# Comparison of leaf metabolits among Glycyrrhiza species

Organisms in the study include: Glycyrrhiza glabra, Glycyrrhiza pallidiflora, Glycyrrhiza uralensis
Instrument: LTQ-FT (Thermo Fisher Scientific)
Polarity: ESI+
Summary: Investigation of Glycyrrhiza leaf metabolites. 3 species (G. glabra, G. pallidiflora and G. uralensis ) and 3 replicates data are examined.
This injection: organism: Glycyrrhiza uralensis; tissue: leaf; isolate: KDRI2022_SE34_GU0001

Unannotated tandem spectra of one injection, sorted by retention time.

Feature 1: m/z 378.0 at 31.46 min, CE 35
	mz:310.0 height:100

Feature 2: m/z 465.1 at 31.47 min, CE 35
	mz:303.1 height:100

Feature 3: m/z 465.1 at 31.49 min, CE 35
	mz:303.1 height:100

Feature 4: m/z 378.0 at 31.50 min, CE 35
	mz:310.0 height:100

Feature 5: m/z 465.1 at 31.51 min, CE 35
	mz:303.1 height:100

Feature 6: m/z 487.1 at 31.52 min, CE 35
	mz:185.1 height:88
	mz:325.1 height:100
	mz:459.2 height:5

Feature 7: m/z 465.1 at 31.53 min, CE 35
	mz:303.1 height:100

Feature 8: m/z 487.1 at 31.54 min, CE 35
	mz:185.1 height:80
	mz:325.1 height:100
	mz:459.2 height:5

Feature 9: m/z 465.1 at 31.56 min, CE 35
	mz:303.1 height:100

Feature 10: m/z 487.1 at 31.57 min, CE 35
	mz:185.1 height:88
	mz:325.1 height:100
	mz:459.3 height:6

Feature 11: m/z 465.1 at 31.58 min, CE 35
	mz:303.1 height:100

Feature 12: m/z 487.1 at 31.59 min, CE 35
	mz:185.0 height:88
	mz:325.0 height:100
	mz:405.4 height:4
	mz:459.2 height:5

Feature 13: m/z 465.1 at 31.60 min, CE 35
	mz:303.1 height:100

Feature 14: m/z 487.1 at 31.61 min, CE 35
	mz:185.0 height:91
	mz:325.0 height:100
	mz:459.2 height:5

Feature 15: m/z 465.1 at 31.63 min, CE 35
	mz:303.1 height:100

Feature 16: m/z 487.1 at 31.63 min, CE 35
	mz:185.0 height:84
	mz:325.0 height:100
	mz:459.1 height:6

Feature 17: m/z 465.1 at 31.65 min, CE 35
	mz:303.1 height:100

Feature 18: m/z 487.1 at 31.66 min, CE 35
	mz:185.1 height:80
	mz:325.0 height:100
	mz:459.1 height:6

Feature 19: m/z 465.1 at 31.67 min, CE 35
	mz:303.1 height:100

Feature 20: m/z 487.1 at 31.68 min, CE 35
	mz:185.0 height:61
	mz:325.0 height:100
	mz:459.1 height:5

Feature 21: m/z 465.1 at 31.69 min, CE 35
	mz:303.1 height:100

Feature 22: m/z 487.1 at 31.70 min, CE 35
	mz:185.1 height:46
	mz:325.1 height:100

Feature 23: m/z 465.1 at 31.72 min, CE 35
	mz:303.1 height:100

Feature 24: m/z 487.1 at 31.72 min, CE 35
	mz:185.1 height:33
	mz:325.0 height:100

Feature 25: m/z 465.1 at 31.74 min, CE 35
	mz:303.1 height:100

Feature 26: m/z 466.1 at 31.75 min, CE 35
	mz:303.2 height:47
	mz:304.1 height:100

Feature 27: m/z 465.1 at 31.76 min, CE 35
	mz:303.1 height:100

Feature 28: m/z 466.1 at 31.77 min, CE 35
	mz:303.1 height:41
	mz:304.1 height:100

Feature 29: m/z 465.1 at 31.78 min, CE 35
	mz:303.1 height:100

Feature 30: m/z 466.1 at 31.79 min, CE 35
	mz:303.1 height:41
	mz:304.1 height:100

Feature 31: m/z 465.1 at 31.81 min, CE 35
	mz:303.1 height:100

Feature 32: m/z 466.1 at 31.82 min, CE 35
	mz:303.1 height:41
	mz:304.1 height:100

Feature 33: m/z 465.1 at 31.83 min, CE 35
	mz:303.1 height:100

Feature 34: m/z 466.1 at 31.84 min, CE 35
	mz:303.1 height:43
	mz:304.1 height:100

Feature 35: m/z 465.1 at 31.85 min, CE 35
	mz:303.1 height:100

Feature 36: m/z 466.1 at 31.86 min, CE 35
	mz:303.1 height:43
	mz:304.1 height:100

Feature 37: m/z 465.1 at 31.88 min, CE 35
	mz:303.1 height:100

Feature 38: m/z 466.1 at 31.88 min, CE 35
	mz:303.2 height:46
	mz:304.1 height:100

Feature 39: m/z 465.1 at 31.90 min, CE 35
	mz:303.1 height:100

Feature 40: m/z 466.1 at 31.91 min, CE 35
	mz:303.1 height:42
	mz:304.1 height:100

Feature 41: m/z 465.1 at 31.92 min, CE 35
	mz:303.1 height:100

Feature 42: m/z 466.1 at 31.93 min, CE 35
	mz:303.1 height:40
	mz:304.1 height:100

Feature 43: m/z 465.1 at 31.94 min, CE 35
	mz:303.1 height:100

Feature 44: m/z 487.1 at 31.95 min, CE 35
	mz:185.1 height:20
	mz:325.0 height:100

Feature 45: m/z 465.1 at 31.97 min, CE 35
	mz:303.1 height:100

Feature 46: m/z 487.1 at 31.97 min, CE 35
	mz:185.1 height:25
	mz:325.0 height:100

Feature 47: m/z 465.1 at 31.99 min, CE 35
	mz:303.1 height:100

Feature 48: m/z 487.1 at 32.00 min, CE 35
	mz:185.0 height:22
	mz:325.0 height:100

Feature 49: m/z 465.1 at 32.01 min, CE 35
	mz:303.1 height:100

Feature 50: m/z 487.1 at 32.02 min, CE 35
	mz:185.0 height:22
	mz:325.0 height:100

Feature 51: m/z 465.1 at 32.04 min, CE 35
	mz:303.1 height:100

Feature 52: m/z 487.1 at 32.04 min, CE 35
	mz:185.1 height:22
	mz:325.1 height:100

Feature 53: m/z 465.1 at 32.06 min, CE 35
	mz:303.1 height:100

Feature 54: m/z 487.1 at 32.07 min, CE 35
	mz:185.0 height:24
	mz:325.0 height:100

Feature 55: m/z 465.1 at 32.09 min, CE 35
	mz:303.1 height:100

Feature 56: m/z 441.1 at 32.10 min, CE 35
	mz:193.1 height:100
	mz:355.0 height:11

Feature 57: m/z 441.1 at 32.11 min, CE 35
	mz:193.1 height:100
	mz:355.0 height:11

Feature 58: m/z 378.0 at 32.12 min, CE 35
	mz:310.0 height:100

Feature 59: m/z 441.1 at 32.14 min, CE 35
	mz:193.1 height:100
	mz:355.0 height:11

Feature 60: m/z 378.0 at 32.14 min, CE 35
	mz:310.0 height:100

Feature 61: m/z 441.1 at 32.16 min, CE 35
	mz:193.1 height:100
	mz:355.1 height:11

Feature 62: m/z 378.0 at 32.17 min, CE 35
	mz:310.0 height:100

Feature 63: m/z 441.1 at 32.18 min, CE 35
	mz:193.1 height:100
	mz:355.0 height:11

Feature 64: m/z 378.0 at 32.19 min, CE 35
	mz:310.0 height:100

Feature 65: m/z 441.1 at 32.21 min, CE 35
	mz:193.1 height:100
	mz:355.1 height:11

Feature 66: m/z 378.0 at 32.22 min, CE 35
	mz:310.0 height:100

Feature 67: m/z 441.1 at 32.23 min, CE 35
	mz:193.1 height:100
	mz:355.1 height:11

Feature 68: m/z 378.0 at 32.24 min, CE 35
	mz:310.0 height:100

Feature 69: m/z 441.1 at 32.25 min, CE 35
	mz:193.1 height:100
	mz:355.1 height:11

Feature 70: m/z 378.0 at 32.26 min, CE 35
	mz:310.0 height:100

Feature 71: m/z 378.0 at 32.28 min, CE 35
	mz:310.0 height:100

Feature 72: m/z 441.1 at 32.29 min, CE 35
	mz:193.1 height:100
	mz:355.0 height:11
	mz:397.1 height:4

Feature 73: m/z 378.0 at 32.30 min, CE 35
	mz:310.0 height:100

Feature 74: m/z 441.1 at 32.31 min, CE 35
	mz:193.1 height:100
	mz:355.0 height:12
	mz:397.2 height:8
	mz:423.1 height:5

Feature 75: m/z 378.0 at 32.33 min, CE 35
	mz:309.9 height:100

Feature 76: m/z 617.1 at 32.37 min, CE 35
	mz:309.1 height:6
	mz:331.1 height:100
	mz:455.3 height:5
	mz:471.1 height:27
	mz:589.2 height:6

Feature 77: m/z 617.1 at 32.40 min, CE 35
	mz:309.1 height:6
	mz:331.1 height:100
	mz:471.1 height:27
	mz:589.2 height:8

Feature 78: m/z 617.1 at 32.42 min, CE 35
	mz:309.0 height:6
	mz:331.1 height:100
	mz:471.1 height:26
	mz:589.2 height:6

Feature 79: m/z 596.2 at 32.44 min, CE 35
	mz:287.1 height:100
	mz:288.1 height:59
	mz:449.1 height:14
	mz:450.0 height:16

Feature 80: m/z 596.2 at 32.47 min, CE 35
	mz:287.1 height:100
	mz:288.1 height:67
	mz:449.1 height:17
	mz:450.0 height:17

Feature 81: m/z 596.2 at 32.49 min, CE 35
	mz:287.1 height:100
	mz:288.1 height:54
	mz:449.0 height:15
	mz:450.0 height:14

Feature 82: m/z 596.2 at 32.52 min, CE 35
	mz:287.1 height:100
	mz:288.1 height:79
	mz:449.1 height:14
	mz:450.1 height:20

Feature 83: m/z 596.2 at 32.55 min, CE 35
	mz:287.1 height:100
	mz:288.1 height:90
	mz:449.1 height:13
	mz:450.0 height:22

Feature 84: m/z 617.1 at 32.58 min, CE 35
	mz:309.1 height:6
	mz:331.1 height:100
	mz:471.1 height:24
	mz:589.2 height:6

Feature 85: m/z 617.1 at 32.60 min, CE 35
	mz:309.1 height:6
	mz:331.1 height:100
	mz:471.1 height:24
	mz:589.2 height:6

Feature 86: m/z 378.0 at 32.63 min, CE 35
	mz:310.0 height:100

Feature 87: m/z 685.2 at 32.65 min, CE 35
	mz:461.2 height:20
	mz:479.0 height:6
	mz:527.1 height:6
	mz:529.1 height:6
	mz:547.0 height:10
	mz:565.0 height:8
	mz:571.1 height:8
	mz:613.1 height:10
	mz:631.1 height:20
	mz:649.1 height:100
	mz:667.0 height:80

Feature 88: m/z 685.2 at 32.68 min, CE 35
	mz:461.1 height:18
	mz:479.1 height:5
	mz:527.1 height:7
	mz:529.1 height:6
	mz:547.1 height:10
	mz:565.0 height:9
	mz:571.1 height:7
	mz:613.1 height:12
	mz:631.1 height:19
	mz:649.1 height:100
	mz:667.0 height:79

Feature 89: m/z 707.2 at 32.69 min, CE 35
	mz:501.2 height:7
	mz:513.1 height:6
	mz:531.2 height:8
	mz:587.2 height:11
	mz:609.3 height:4
	mz:627.3 height:28
	mz:645.2 height:86
	mz:663.2 height:40
	mz:671.2 height:23
	mz:689.2 height:100

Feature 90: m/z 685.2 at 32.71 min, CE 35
	mz:461.1 height:18
	mz:478.9 height:5
	mz:527.1 height:5
	mz:529.1 height:6
	mz:547.1 height:9
	mz:565.0 height:11
	mz:571.1 height:7
	mz:613.1 height:11
	mz:631.1 height:21
	mz:649.1 height:100
	mz:667.0 height:77

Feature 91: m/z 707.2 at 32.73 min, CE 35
	mz:501.1 height:6
	mz:513.3 height:6
	mz:531.2 height:7
	mz:587.1 height:10
	mz:609.2 height:5
	mz:627.2 height:31
	mz:645.2 height:87
	mz:663.2 height:41
	mz:671.2 height:20
	mz:689.2 height:100
